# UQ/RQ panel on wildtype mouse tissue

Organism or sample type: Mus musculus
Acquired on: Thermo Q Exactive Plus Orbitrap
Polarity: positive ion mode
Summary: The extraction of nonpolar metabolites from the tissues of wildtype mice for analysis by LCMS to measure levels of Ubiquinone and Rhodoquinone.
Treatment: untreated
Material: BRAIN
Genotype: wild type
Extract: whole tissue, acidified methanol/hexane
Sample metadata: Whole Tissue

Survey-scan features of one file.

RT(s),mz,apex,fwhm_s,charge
70,764.515,8.0e4,4,-
70,890.456,3.4e4,2,1
70,908.522,2.8e4,3,-
70,841.566,5.4e4,14,-
70,831.571,5.9e4,1,-
70,902.558,3.5e4,3,-
70,744.653,3.4e4,1,-
71,792.855,3.9e4,3,-
71,862.526,3.2e4,4,-
71,866.459,3.2e4,3,-
71,792.790,3.7e4,3,-
71,886.551,5.9e4,65,-
71,831.554,5.1e4,2,-
71,821.523,3.3e4,2,-
72,828.550,5.6e4,8,-
72,792.051,3.1e4,5,-
72,846.486,2.7e4,2,-
72,861.506,4.4e4,5,-
72,864.526,2.8e4,3,-
72,854.577,5.6e4,9,-
72,890.461,3.4e4,3,-
72,908.517,2.9e4,3,-
72,773.588,4.6e4,4,-
72,829.539,2.7e4,1,-
72,925.506,3.0e4,8,-
73,803.577,6.3e4,4,-
73,614.483,3.2e4,2,-
73,869.483,2.8e4,3,-
73,929.771,2.6e4,8,-
73,765.533,4.8e4,8,-
73,831.579,5.8e4,2,-
73,876.509,5.0e4,10,-
73,892.487,3.3e4,1,-
73,875.493,2.8e4,8,-
73,716.541,2.6e4,1,-
73,861.498,4.2e4,1,-
73,776.181,2.6e4,1,-
74,877.508,3.6e4,6,-
74,764.516,7.8e4,7,-
74,910.547,4.7e4,3,-
